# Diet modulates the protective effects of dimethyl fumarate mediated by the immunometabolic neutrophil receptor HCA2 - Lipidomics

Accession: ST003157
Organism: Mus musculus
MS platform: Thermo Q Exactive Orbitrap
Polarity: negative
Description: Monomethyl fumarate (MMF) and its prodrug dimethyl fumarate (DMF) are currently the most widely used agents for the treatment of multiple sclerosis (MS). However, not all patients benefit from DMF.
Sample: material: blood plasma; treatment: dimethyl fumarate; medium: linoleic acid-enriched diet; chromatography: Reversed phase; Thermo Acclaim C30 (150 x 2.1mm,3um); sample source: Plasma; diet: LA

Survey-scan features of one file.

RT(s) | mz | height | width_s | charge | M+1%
400 | 829.534 | 8.8e4 | 12 | 1 | 59
400 | 778.570 | 8.2e4 | 12 | 1 | 55
400 | 778.531 | 6.2e4 | 10 | 1 | 58
400 | 812.523 | 4.5e4 | 14 | 1 | 64
400 | 758.500 | 4.4e4 | 14 | 1 | 43
400 | 965.509 | 4.0e4 | 12 | - | -
400 | 1033.496 | 3.4e4 | 13 | - | -
401 | 686.466 | 1.3e5 | 10 | - | -
401 | 1533.835 | 1.2e5 | 17 | - | -
401 | 520.378 | 7.2e4 | 10 | - | -
401 | 897.521 | 5.5e4 | 12 | 1 | 45
401 | 958.416 | 4.3e4 | 12 | - | -
403 | 884.538 | 1.2e5 | 20 | - | -
403 | 656.886 | 7.4e4 | 52 | - | -
403 | 691.457 | 7.3e4 | 11 | - | -
403 | 822.442 | 6.7e4 | 13 | 1 | 42
403 | 601.471 | 6.1e4 | 11 | - | -
403 | 890.428 | 5.7e4 | 9 | 1 | 48
403 | 754.453 | 5.6e4 | 12 | - | -
403 | 621.478 | 4.1e4 | 12 | - | -
403 | 670.902 | 3.8e4 | 52 | - | -
405 | 1305.754 | 5.6e5 | 11 | 1 | 67
405 | 922.562 | 4.8e5 | 12 | 1 | 53
405 | 1259.748 | 2.0e5 | 14 | 1 | 78
405 | 1373.741 | 1.7e5 | 9 | 1 | 63
405 | 550.425 | 9.3e4 | 16 | 1 | 26
405 | 610.446 | 8.7e4 | 16 | 1 | 38
405 | 1441.727 | 8.4e4 | 9 | 1 | 81
405 | 1444.798 | 6.5e4 | 9 | 1 | 61
405 | 763.545 | 6.2e4 | 12 | - | -
405 | 1058.538 | 5.0e4 | 7 | - | -
405 | 1510.722 | 4.3e4 | 7 | - | -
405 | 578.869 | 3.5e4 | 7 | - | -
407 | 520.911 | 1.1e5 | 57 | - | -
407 | 1321.694 | 8.0e4 | 7 | 1 | 71
407 | 712.493 | 7.7e4 | 28 | 1 | 46
407 | 990.549 | 7.2e4 | 9 | 1 | 49
407 | 879.505 | 5.0e4 | 7 | 1 | 63
407 | 840.504 | 3.5e4 | 9 | - | -
409 | 830.498 | 5.0e5 | 13 | - | -
409 | 831.502 | 4.4e5 | 22 | - | -
409 | 687.469 | 2.6e5 | 13 | - | -
409 | 503.409 | 1.8e5 | 43 | - | -
409 | 796.521 | 1.1e5 | 11 | - | -
409 | 852.480 | 1.1e5 | 8 | 1 | 41
409 | 901.546 | 1.0e5 | 12 | 1 | 49
409 | 988.457 | 5.1e4 | 7 | - | -
411 | 730.510 | 2.8e5 | 11 | 1 | 39
411 | 665.464 | 1.7e5 | 9 | - | -
411 | 846.587 | 1.6e5 | 19 | - | -
411 | 1183.691 | 6.9e4 | 10 | 1 | 65
413 | 991.484 | 1.1e6 | 10 | 1 | 35
413 | 1530.042 | 9.2e5 | 8 | - | -
413 | 621.437 | 7.6e5 | 12 | 1 | 45
413 | 1598.029 | 7.3e5 | 10 | - | -
413 | 1059.471 | 5.1e5 | 10 | 1 | 55
413 | 772.514 | 5.1e5 | 21 | 1 | 47
413 | 1127.459 | 3.6e5 | 10 | 1 | 52
413 | 1195.446 | 2.0e5 | 12 | - | -
413 | 831.548 | 2.0e5 | 10 | - | -
413 | 777.494 | 1.9e5 | 10 | 1 | 71
413 | 780.546 | 1.9e5 | 8 | - | -
413 | 1018.531 | 1.8e5 | 10 | - | -
413 | 913.468 | 1.5e5 | 17 | - | -
413 | 1073.487 | 1.5e5 | 10 | - | -
413 | 940.484 | 1.3e5 | 20 | - | -
413 | 882.960 | 1.3e5 | 10 | - | -
413 | 790.566 | 1.2e5 | 17 | - | -
413 | 1141.475 | 1.1e5 | 8 | - | -
413 | 870.528 | 8.2e4 | 8 | - | -
416 | 732.526 | 8.7e5 | 15 | 1 | 26
416 | 762.507 | 6.5e5 | 14 | 1 | 46
416 | 890.516 | 4.4e5 | 12 | 1 | 55
416 | 763.562 | 3.7e5 | 25 | - | -
416 | 660.462 | 3.2e5 | 14 | 1 | 45
416 | 736.522 | 3.1e5 | 20 | 1 | 60
416 | 709.505 | 2.8e5 | 14 | - | -
416 | 958.503 | 2.7e5 | 12 | - | -
416 | 776.553 | 2.5e5 | 15 | - | -
416 | 818.499 | 2.5e5 | 25 | - | -
416 | 843.517 | 2.4e5 | 15 | 1 | 48
416 | 801.538 | 2.1e5 | 10 | - | -
416 | 845.481 | 1.9e5 | 10 | - | -
416 | 688.528 | 1.7e5 | 12 | - | -
416 | 1532.831 | 1.4e5 | 8 | - | -
416 | 872.499 | 1.3e5 | 25 | - | -
416 | 833.512 | 7.4e4 | 22 | - | -
419 | 604.461 | 9.0e5 | 18 | 1 | 38
419 | 900.526 | 5.8e5 | 12 | - | -
419 | 816.540 | 4.3e5 | 18 | 1 | 51
419 | 1036.502 | 3.0e5 | 15 | - | -
419 | 792.539 | 2.8e5 | 26 | 1 | 54
419 | 867.559 | 9.2e4 | 14 | - | -
422 | 790.485 | 9.2e5 | 15 | 1 | 38
422 | 481.426 | 8.2e5 | 31 | - | -
422 | 915.599 | 5.2e5 | 12 | 1 | 46
422 | 718.547 | 3.9e5 | 9 | - | -
422 | 858.473 | 3.6e5 | 18 | 1 | 79
422 | 924.473 | 3.4e5 | 18 | 1 | 71
422 | 1191.769 | 3.1e5 | 12 | 1 | 90
